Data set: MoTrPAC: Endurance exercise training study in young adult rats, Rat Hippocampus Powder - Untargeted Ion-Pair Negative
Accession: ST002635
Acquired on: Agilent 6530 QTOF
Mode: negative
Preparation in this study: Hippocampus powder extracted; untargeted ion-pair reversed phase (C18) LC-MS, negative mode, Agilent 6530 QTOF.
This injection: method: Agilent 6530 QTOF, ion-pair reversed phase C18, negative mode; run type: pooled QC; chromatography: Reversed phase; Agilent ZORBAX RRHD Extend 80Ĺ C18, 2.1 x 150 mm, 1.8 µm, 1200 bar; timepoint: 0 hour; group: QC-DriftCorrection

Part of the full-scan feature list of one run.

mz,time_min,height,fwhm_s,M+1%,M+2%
557.322,15.33,2.8e5,8,28,6
1052.654,15.33,5.7e4,6,59,20
636.350,15.33,4.0e4,8,35,8
722.534,15.33,2.3e4,5,43,15
642.299,15.33,2.2e4,9,29,8
1137.632,15.33,1.7e4,6,54,19
480.308,15.33,9.8e3,9,-,-
1134.657,15.33,9.8e3,4,42,17
727.276,15.33,7.9e3,11,38,15
718.354,15.33,7.2e3,8,40,-
312.178,15.33,6.8e3,7,15,-
309.205,15.33,5.9e3,6,24,-
897.231,15.35,6.9e3,10,33,-
812.253,15.37,1.1e4,9,-,-
550.335,15.37,6.4e3,7,29,-
281.249,15.38,7.9e3,6,24,-
478.294,15.40,4.1e4,5,27,-
563.272,15.40,8.2e3,5,30,-
560.298,15.40,5.3e3,6,36,-
421.292,15.42,5.6e3,5,24,-
580.362,15.43,1.4e5,6,31,6
583.337,15.43,1.2e5,7,29,6
662.365,15.43,1.4e4,6,37,18
665.340,15.43,1.2e4,6,38,17
1104.684,15.43,1.0e4,5,54,19
923.246,15.43,6.1e3,9,40,-
668.314,15.45,1.5e4,7,30,9
774.566,15.45,1.2e4,6,44,16
838.270,15.45,7.4e3,9,50,15
753.292,15.45,6.2e3,8,33,-
253.217,15.47,2.5e4,6,17,-
848.582,15.47,2.1e4,5,49,16
335.220,15.47,1.1e4,7,31,-
338.195,15.47,8.8e3,6,-,-
822.567,15.47,7.5e3,5,48,-
604.442,15.47,5.5e3,5,-,-
327.233,15.48,1.1e5,6,25,3
412.211,15.48,3.0e4,6,22,-
409.236,15.48,2.1e4,6,26,7
677.456,15.48,1.2e4,4,54,11
603.440,15.48,8.4e3,5,-,-
655.472,15.48,6.0e3,4,52,-
494.215,15.48,5.6e3,6,29,-
491.240,15.48,5.6e3,6,39,-
599.320,15.52,6.9e4,6,32,8
640.347,15.52,1.2e4,6,34,-
684.298,15.52,1.1e4,5,27,-
653.456,15.53,8.0e3,4,-,-
436.283,15.55,2.6e4,6,-,-
473.283,15.57,7.2e4,6,30,7
798.565,15.57,1.3e4,7,53,12
824.583,15.57,1.2e4,8,55,21
737.488,15.57,8.5e3,6,50,18
552.217,15.57,6.9e3,8,41,-
303.234,15.58,9.4e5,6,23,3
629.456,15.58,2.5e5,6,44,10
388.211,15.58,1.5e5,6,23,3
607.473,15.58,1.2e5,6,44,10
385.236,15.58,7.3e4,6,25,4
955.677,15.58,2.7e4,5,70,24
714.433,15.58,2.6e4,6,44,13
711.459,15.58,2.5e4,6,49,13
470.214,15.58,2.2e4,7,27,7
467.239,15.58,2.0e4,7,30,-
473.189,15.58,1.0e4,6,25,-
549.242,15.58,7.6e3,7,36,-
796.437,15.58,6.9e3,6,45,18
485.144,15.58,6.3e3,6,26,57
524.300,15.60,2.0e4,6,34,8
788.523,15.63,9.0e3,5,52,12
605.455,15.65,3.8e4,5,47,-
547.277,15.65,3.1e4,6,25,-
717.231,15.65,7.9e3,9,37,-
601.418,15.65,7.8e3,6,41,20
568.359,15.65,6.2e3,8,-,-
571.336,15.65,5.7e3,8,51,-
462.299,15.67,1.7e5,6,28,5
544.301,15.67,1.7e4,6,31,-
764.521,15.67,1.2e4,5,42,-
632.254,15.67,1.2e4,8,30,-
802.209,15.67,8.5e3,7,29,-
327.196,15.67,5.6e3,20,-,-
279.233,15.68,3.5e5,5,19,2
581.455,15.68,8.5e4,5,40,9
364.210,15.68,6.1e4,6,20,5
361.236,15.68,5.0e4,6,23,5
559.473,15.68,4.0e4,5,41,11
446.213,15.68,1.7e4,6,24,6
443.239,15.68,1.5e4,7,28,-
663.457,15.68,1.4e4,5,41,14
666.432,15.68,9.4e3,6,52,11
609.516,15.68,8.7e3,4,42,-
883.676,15.68,7.9e3,4,60,26
528.216,15.68,6.6e3,7,27,-
887.186,15.68,5.4e3,8,32,-
525.242,15.70,6.0e3,6,29,-
449.188,15.70,5.7e3,7,25,-
329.248,15.75,1.8e4,6,34,-
414.226,15.75,6.8e3,5,25,-
543.341,15.77,7.0e3,7,36,-
480.310,15.77,5.9e3,6,40,-
805.439,15.77,5.3e3,5,42,29
540.367,15.78,5.4e3,7,34,-
585.352,15.80,2.8e4,7,35,-
582.378,15.80,2.1e4,7,39,-
670.330,15.80,5.8e3,7,46,-
415.307,15.82,8.2e3,5,31,-
59.014,15.85,1.1e4,17,-,-
389.300,15.87,7.8e3,4,-,-
715.415,15.90,6.1e3,7,44,19
305.249,15.92,1.2e4,5,22,-
565.288,15.97,1.8e4,6,24,6
650.265,15.97,9.2e3,6,20,-
735.244,15.97,5.4e3,6,-,-
480.310,15.98,8.7e4,7,29,7
562.314,15.98,1.2e4,5,29,-
1003.674,15.98,8.8e3,5,55,24
582.379,16.02,2.4e5,7,31,7
585.353,16.02,1.9e5,7,32,6
664.382,16.02,2.2e4,7,40,9
670.331,16.02,2.2e4,10,31,8
146.966,16.02,2.2e4,57,-,-
1108.717,16.02,2.0e4,5,57,26
667.356,16.02,1.9e4,9,39,11
840.286,16.02,1.4e4,12,39,11
755.308,16.02,1.1e4,8,35,9
1193.695,16.02,7.5e3,6,73,22
1010.241,16.02,7.5e3,13,37,16
1105.743,16.02,6.0e3,6,67,32
749.360,16.02,5.7e3,8,32,-
925.264,16.03,1.0e4,11,36,14
778.598,16.05,9.7e4,6,51,14
860.601,16.05,1.7e4,7,56,13
863.576,16.05,1.0e4,7,51,16
1095.218,16.05,5.8e3,13,38,-
255.234,16.07,6.9e5,6,17,2
511.474,16.07,1.4e5,6,36,7
533.456,16.07,1.1e5,6,36,7
340.211,16.07,7.5e4,7,20,3
337.236,16.07,7.4e4,7,24,3
615.459,16.07,2.7e4,7,39,10
419.240,16.07,2.3e4,8,22,5
501.243,16.07,8.6e3,9,24,-
422.214,16.08,1.9e4,9,21,-
618.433,16.08,1.4e4,7,32,9
811.678,16.08,1.1e4,6,62,20
504.217,16.08,9.8e3,7,23,-
425.189,16.08,8.0e3,8,19,-
608.394,16.12,8.0e3,7,32,10
611.369,16.13,7.8e3,7,50,-
559.471,16.15,2.2e4,4,38,9
537.489,16.15,1.3e4,5,35,10
641.475,16.15,5.8e3,5,52,-
413.268,16.17,6.2e3,7,28,-
331.264,16.18,5.5e4,6,26,3
635.502,16.18,1.8e4,5,48,10
804.612,16.18,1.6e4,8,50,19
416.242,16.18,7.4e3,6,26,-
281.249,16.20,7.3e5,6,20,2
563.505,16.20,1.4e5,6,40,9
585.487,16.20,1.4e5,6,36,8
366.226,16.20,9.7e4,7,21,3
363.252,16.20,8.3e4,8,26,3
667.490,16.20,2.8e4,7,48,13
448.229,16.20,2.4e4,9,24,7
445.255,16.20,2.2e4,9,26,7
670.464,16.20,1.8e4,7,45,11
889.724,16.20,1.4e4,6,67,26
752.467,16.20,6.9e3,7,45,16
749.493,16.20,5.8e3,6,39,-
530.233,16.22,1.0e4,9,25,-
451.204,16.22,9.9e3,9,20,-
527.258,16.22,9.7e3,9,-,-
533.207,16.22,6.8e3,9,-,-
464.315,16.30,3.6e4,6,30,5
549.292,16.30,8.6e3,8,29,-
546.317,16.30,6.7e3,6,25,-
719.247,16.30,5.6e3,6,27,-
307.264,16.42,1.1e4,7,27,-
470.261,16.43,9.2e3,9,48,13
978.595,16.52,2.5e4,6,65,23
915.599,16.52,2.2e4,7,63,23
1062.019,16.52,1.5e4,9,111,-
269.249,16.53,6.1e3,6,30,-
1073.011,16.55,8.1e3,8,98,-
389.309,16.66,6.0e3,49,-,-
417.322,16.75,6.6e3,6,22,-
551.358,16.78,5.6e3,6,45,-
762.575,16.81,6.3e3,15,-,-
613.560,17.01,5.9e3,10,39,-
447.270,17.03,2.2e4,10,28,5
895.771,17.03,1.0e4,7,58,20
756.499,17.03,5.8e3,7,54,19
283.265,17.05,5.4e5,7,20,2
589.518,17.05,1.0e5,7,42,10
567.536,17.05,9.9e4,7,38,9
368.242,17.05,7.9e4,9,20,4
365.268,17.05,7.8e4,9,24,4
671.521,17.05,2.3e4,8,47,10
450.245,17.05,2.3e4,10,30,5
674.495,17.05,1.5e4,7,43,11
532.248,17.05,9.2e3,10,-,-
529.274,17.05,8.5e3,10,27,-
453.220,17.06,1.1e4,10,21,-
535.223,17.06,7.5e3,10,19,-
951.897,17.06,5.5e3,10,75,30
916.473,17.08,2.6e4,10,106,-
615.534,17.11,5.5e3,7,59,-
309.280,17.15,3.8e4,7,23,6
391.283,17.15,1.0e4,6,22,-
394.258,17.15,7.5e3,8,27,-
1074.019,17.16,3.1e4,10,109,-
1084.033,17.16,1.9e4,10,122,-
1095.024,17.16,8.6e3,10,112,-
1063.028,17.18,6.4e4,9,103,-
1116.511,17.18,1.4e4,9,102,-
1159.000,17.20,6.9e3,9,107,-
446.332,17.21,5.6e3,7,43,-
839.488,17.38,6.3e3,6,44,20
656.832,17.45,5.9e3,28,-,-
